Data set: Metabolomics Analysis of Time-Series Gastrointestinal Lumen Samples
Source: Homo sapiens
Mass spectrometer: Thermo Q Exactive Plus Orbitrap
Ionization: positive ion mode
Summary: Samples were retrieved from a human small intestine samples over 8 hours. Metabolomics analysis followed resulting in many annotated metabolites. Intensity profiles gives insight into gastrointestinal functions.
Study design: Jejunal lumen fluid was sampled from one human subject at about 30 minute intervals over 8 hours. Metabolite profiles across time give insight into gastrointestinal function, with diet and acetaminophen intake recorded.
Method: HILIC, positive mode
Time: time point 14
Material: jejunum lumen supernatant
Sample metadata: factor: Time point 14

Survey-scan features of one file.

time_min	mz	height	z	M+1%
7.00	425.2763	3.2e5	-	-
7.00	519.1987	3.2e5	1	31
7.00	424.2565	3.0e5	-	-
7.00	418.1750	2.8e5	-	-
7.00	109.0922	2.5e5	-	-
7.00	287.1246	2.5e5	-	-
7.00	96.0810	2.4e5	-	-
7.01	139.1234	2.1e6	-	-
7.01	332.2190	9.3e5	1	20
7.01	214.0326	5.6e5	-	-
7.01	270.1344	5.3e5	-	-
7.01	281.1504	4.1e5	-	-
7.01	354.2010	3.0e5	-	-
7.01	346.2348	2.9e5	-	-
7.01	284.1501	2.7e5	-	-
7.02	181.0976	1.1e6	-	-
7.02	385.2454	3.2e5	1	29
7.02	112.0508	1.1e6	-	-
7.02	244.0933	9.5e5	1	15
7.02	251.1397	5.6e5	1	11
7.03	88.0760	2.2e6	-	-
7.03	115.1233	1.0e6	-	-
7.03	350.1721	2.4e5	-	-
7.04	153.0663	5.2e5	-	-
7.04	292.1752	5.1e5	2	38
7.04	392.0755	4.0e5	-	-
7.04	226.1559	3.9e5	-	-
7.04	282.0498	3.7e5	-	-
7.04	144.1024	2.4e5	-	-
7.05	240.1239	1.1e6	1	14
7.05	267.0864	8.4e5	-	-
7.05	112.8960	6.6e5	-	-
7.06	113.1077	2.0e6	-	-
7.06	102.1280	1.3e6	-	-
7.06	139.1234	2.2e6	-	-
7.06	190.0270	8.5e5	-	-
7.06	146.9808	3.3e5	-	-
7.06	280.8194	2.7e5	-	-
7.08	290.8481	2.3e6	1	4
7.09	252.0463	2.3e6	1	9
7.09	206.8866	1.1e6	-	-
7.09	458.7713	7.1e5	-	-
7.09	542.7328	6.6e5	-	-
7.09	88.1123	6.0e5	-	-
7.09	156.0425	5.4e5	-	-
7.09	216.1234	4.9e5	1	13
7.09	124.9230	4.7e5	-	-
7.09	374.8096	4.0e5	-	-
7.09	544.7312	3.4e5	-	-
7.09	460.7692	2.9e5	-	-
7.09	189.0529	2.9e5	-	-
7.09	626.6945	2.5e5	-	-
7.09	208.8850	2.4e5	-	-
7.10	249.1276	3.6e5	-	-
7.11	139.1234	2.3e6	-	-
7.11	77.0388	1.4e6	-	-
7.11	226.1083	2.4e5	-	-
7.12	208.0143	1.9e6	1	6
7.12	291.9759	3.1e5	-	-
7.13	88.1123	5.0e5	-	-
7.14	141.1588	1.4e6	1	14
7.14	218.0771	1.0e6	-	-
7.14	214.1464	5.4e5	-	-
7.14	95.1532	3.9e5	-	-
7.14	88.0759	2.3e6	-	-
7.14	371.1937	2.4e5	-	-
7.15	122.0637	4.6e5	-	-
7.16	118.0654	2.2e6	-	-
7.16	116.1073	7.8e5	-	-
7.16	144.9826	6.8e5	-	-
7.16	100.1123	5.1e5	-	-
7.16	198.1131	4.6e5	-	-
7.17	607.3832	9.2e5	-	-
7.17	112.8960	4.4e5	-	-
7.18	102.1280	1.5e6	-	-
7.18	115.1233	1.1e6	-	-
7.18	488.3092	3.6e5	-	-
7.19	72.0810	6.7e5	-	-
7.19	214.0306	4.0e5	-	-
7.19	405.2176	4.1e5	-	-
7.19	608.3865	3.4e5	-	-
7.20	100.1123	5.2e5	-	-
7.20	443.1739	3.4e5	-	-
7.20	214.0369	2.4e5	-	-
7.21	102.1280	1.4e6	-	-
7.21	228.0872	6.3e5	-	-
7.21	184.0974	5.8e5	1	14
7.22	214.0331	5.0e5	1	12
7.22	295.1663	3.6e5	-	-
7.22	113.1076	2.3e6	-	-
7.22	767.3514	3.2e5	1	42
7.23	309.1818	2.9e5	-	-
7.23	281.1505	2.6e5	-	-
7.24	83.0606	5.7e5	-	-
7.24	180.1024	4.6e5	-	-
7.25	290.1178	3.5e5	-	-
7.26	100.1123	5.9e5	-	-
7.26	210.1132	3.7e5	-	-
7.26	85.0286	2.8e5	-	-
7.26	245.0926	2.7e5	-	-
